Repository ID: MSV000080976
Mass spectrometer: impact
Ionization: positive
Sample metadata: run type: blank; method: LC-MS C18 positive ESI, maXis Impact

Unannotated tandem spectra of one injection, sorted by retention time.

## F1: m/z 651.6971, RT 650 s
117.0990 200
175.1385 175
389.2516 116
409.2725 143
438.2942 116
447.2907 175
467.3076 232
467.8112 167
496.3315 204
505.3319 123
525.3572 246
554.3792 148
554.8731 147
648.1008 202
648.4370 412
648.7794 197
649.4293 151
651.6965 999

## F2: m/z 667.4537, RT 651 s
87.0511 207
99.0878 90
117.0969 147
158.9693 163
175.1403 137
186.1297 96
226.9546 119
313.2000 108
389.2551 90
409.2691 121
410.2619 95
439.2829 109
468.3153 110
496.3342 115
496.8361 88
525.3528 132
641.4416 89
667.4536 999

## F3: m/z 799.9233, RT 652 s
175.1386 614
233.1798 518
380.2531 644
389.2536 523
409.2693 999
438.2926 774
447.2939 511
467.3138 649
496.3322 999
505.3336 593
525.3550 684
554.3753 840
563.3808 437
583.8977 525
621.4183 425
679.4607 533
737.5032 523
795.5388 660

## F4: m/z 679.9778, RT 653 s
117.0985 175
175.1401 194
409.2654 159
438.2918 245
467.3121 163
496.3284 167
505.3358 145
554.3715 248
612.4159 144
676.4490 188
676.9583 236
677.2252 249
677.4115 999
677.4576 667
677.7130 819
677.9540 314
678.2088 222
678.4137 447

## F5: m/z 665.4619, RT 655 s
87.0520 999
115.0815 306
117.0989 835
158.9683 379
175.1398 340
203.1351 295
226.9568 757
233.1821 304
389.2550 389
409.2677 528
410.2635 271
438.2893 359
651.4419 384
662.4570 485
662.7103 750
662.9582 625
663.2072 384
663.4521 401

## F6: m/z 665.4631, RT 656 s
87.0510 999
117.0978 533
158.9669 287
175.1398 374
203.1321 275
226.9542 696
409.2767 281
438.2934 409
447.2956 326
468.3096 356
496.3280 330
505.3368 376
583.3989 299
612.9156 287
662.4539 539
662.6988 380
662.9549 549
663.2068 313

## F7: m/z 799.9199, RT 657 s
117.0970 733
175.1385 556
409.2714 954
438.2951 689
438.7950 532
447.2977 644
467.3100 999
467.8151 479
496.3365 807
496.8358 592
505.3363 544
525.3549 610
525.8561 497
554.3742 548
563.3790 588
679.4586 487
737.5046 574
795.5491 639

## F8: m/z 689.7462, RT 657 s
117.0975 110
175.1377 137
216.9263 115
226.9566 176
371.2460 134
447.2951 185
453.2977 112
489.3225 200
496.3354 158
554.3795 158
583.3993 100
686.4678 124
686.8082 173
687.1345 206
687.4705 139
687.8198 100
687.9723 383
688.2232 999

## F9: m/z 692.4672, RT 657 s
157.1284 121
175.1374 138
216.9291 133
226.9569 233
380.2527 122
389.2537 176
409.2693 197
438.2943 180
446.2888 118
467.3146 143
525.3558 143
554.3661 118
554.8815 118
679.4636 112
689.2315 156
689.4500 249
690.4730 119
692.4708 999

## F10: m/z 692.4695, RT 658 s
87.0514 99
99.0864 103
115.0810 116
117.0985 100
158.9691 102
226.9571 275
403.2489 96
409.2704 109
432.2743 113
496.3318 145
525.3538 145
554.3746 122
554.8676 98
667.4537 96
688.9784 97
689.4506 141
690.4484 115
692.4713 999

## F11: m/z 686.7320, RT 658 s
117.0980 999
226.9573 593
233.1797 584
380.2483 912
395.2546 641
409.2663 628
438.2886 597
438.7893 646
467.3116 929
496.3348 916
518.3484 903
525.3558 973
540.3616 899
554.3743 794
563.3818 615
583.3924 597
641.4282 650
666.7634 698

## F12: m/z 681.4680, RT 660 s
87.0485 129
117.0976 222
216.9280 117
409.2700 156
438.2928 125
467.3102 187
467.8076 115
496.3286 132
525.3463 114
525.8485 130
554.3717 150
554.8764 130
613.4095 129
670.9667 133
678.2192 116
678.4144 200
679.4557 212
681.4631 999

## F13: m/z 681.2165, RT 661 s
117.0969 143
175.1385 169
380.2508 130
409.2750 101
409.7768 111
438.2933 101
525.3531 108
554.3782 117
583.3943 119
612.4128 99
621.4166 107
677.4618 93
677.7229 152
677.9651 175
678.2112 98
678.4171 261
679.4636 176
681.2159 999

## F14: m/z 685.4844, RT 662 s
87.0514 499
117.0966 999
157.1282 330
158.9700 299
175.1361 366
216.9274 299
233.1821 530
429.2864 326
438.2895 381
447.2961 334
460.3080 297
467.3138 540
540.3653 313
583.4028 292
666.4531 385
670.4648 299
681.9648 570
683.4487 410

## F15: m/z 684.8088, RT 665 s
87.0524 342
99.0884 129
117.0979 282
157.1293 120
175.1379 160
200.1277 124
226.9561 151
438.7945 104
475.2866 121
496.3359 122
583.3994 117
679.4579 105
681.2200 928
681.4692 999
681.7158 860
681.9637 313
682.2173 153
682.4629 102

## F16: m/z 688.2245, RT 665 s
87.0513 103
117.0970 60
175.1389 55
216.9308 47
226.9533 52
409.2686 65
438.2971 56
447.2968 47
467.3214 53
489.3297 48
496.3398 47
505.3399 60
525.3554 77
554.3829 53
679.4691 67
686.1232 813
686.4565 999
688.2232 209

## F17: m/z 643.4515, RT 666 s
90.9833 86
133.0927 122
157.1300 83
158.9688 85
331.2233 89
380.2493 155
419.2560 96
453.2921 87
467.3273 104
496.8351 95
511.3345 135
525.3594 98
554.3807 84
617.4410 79
640.4129 999
640.9160 597
641.4138 269
641.9507 106

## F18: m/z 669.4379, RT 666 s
87.0520 193
117.0974 170
158.9704 279
175.1373 213
226.9571 511
487.3249 127
525.3534 137
665.9606 294
666.2092 478
666.4586 565
666.7106 528
666.7751 650
666.9584 401
667.1046 601
667.2102 290
667.4572 672
667.7865 319
669.4313 999

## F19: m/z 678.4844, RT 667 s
87.0507 300
117.0973 384
175.1355 386
389.2555 305
409.2676 327
438.2882 522
447.2990 381
489.3243 355
496.3329 548
525.3555 534
525.8500 372
555.3682 425
583.3960 503
584.3950 289
675.4501 715
675.9479 329
676.4633 450
676.9634 999

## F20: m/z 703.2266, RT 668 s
117.0957 111
158.9689 113
175.1402 123
226.9556 508
233.1799 111
362.9311 106
409.2733 161
438.7928 153
467.3126 136
467.8154 119
525.3467 126
583.3963 125
583.8880 124
612.9152 124
620.4175 110
699.4753 163
699.9720 107
703.2266 999

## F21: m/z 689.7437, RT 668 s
117.0976 84
226.9549 80
409.2659 81
467.3067 90
496.3313 83
525.3555 102
525.8522 75
577.3842 74
583.3961 81
686.1194 569
686.4556 999
686.7952 952
687.1339 816
687.4714 507
687.8051 204
687.9670 387
688.1331 105
688.2197 491

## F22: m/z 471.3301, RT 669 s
471.2556 52
471.3292 999

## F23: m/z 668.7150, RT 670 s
87.0504 251
158.9698 335
175.1375 211
226.9576 648
352.8428 148
389.2533 201
409.2666 188
467.3103 142
554.3856 159
641.4390 148
665.9602 610
666.2045 999
666.4542 924
666.7070 549
666.7695 425
666.9553 440
667.1033 581
667.1995 246

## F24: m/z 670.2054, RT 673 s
157.1292 112
158.9684 165
226.9564 274
380.2467 90
475.3123 122
525.3546 115
583.4011 105
591.4030 93
612.4139 90
666.4519 174
666.7134 329
666.7654 121
666.9656 167
667.1075 202
667.2125 112
667.4387 227
667.7866 100
670.2051 999

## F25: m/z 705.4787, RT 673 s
87.0511 147
117.0951 112
175.1384 145
226.9563 558
380.2468 143
409.2762 104
409.7699 106
447.2939 121
467.3153 122
505.3381 112
525.3574 133
702.7411 124
702.9760 773
703.2250 999
703.4751 811
703.6697 121
703.7285 482
705.4686 846

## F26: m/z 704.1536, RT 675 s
87.0519 456
115.0831 134
117.0973 267
158.9702 132
175.1397 324
203.1329 172
226.9569 999
362.9348 230
409.2723 163
429.2874 171
438.7961 187
447.2960 134
467.3169 184
496.3376 136
554.3743 172
554.8828 182
583.4014 135
702.4890 171

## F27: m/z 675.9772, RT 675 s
87.0506 557
157.1258 611
313.2025 634
380.2496 766
409.2639 516
429.2922 584
431.2904 634
447.3010 820
467.3174 557
468.3097 516
496.3394 999
496.8378 678
505.3540 486
518.3513 533
525.3553 671
554.3722 935
605.4138 553
607.4114 513

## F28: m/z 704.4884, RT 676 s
81.0396 189
87.0518 895
99.0870 190
117.0995 347
157.1273 168
158.9701 229
175.1383 190
226.9571 999
233.1836 162
460.3019 161
475.2869 181
496.3381 234
505.3357 209
621.4201 165
641.9398 187
690.4725 176
702.7251 283
702.9799 726

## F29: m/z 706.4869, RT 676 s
87.0514 343
117.0971 93
175.1386 179
226.9554 392
371.2478 96
409.2695 128
467.3082 129
496.3309 153
505.3354 93
554.3729 132
702.9838 259
703.2332 482
703.4772 409
703.7330 239
703.9830 190
704.4896 126
704.9749 107
706.4817 999

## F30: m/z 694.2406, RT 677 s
87.0514 99
117.0976 75
175.1391 75
216.9281 149
226.9570 239
389.2574 71
438.2903 105
467.3102 83
525.3522 68
583.3959 102
612.4154 82
679.4609 90
681.2239 80
691.4579 128
691.9728 800
692.2236 790
692.4725 999
692.7241 443
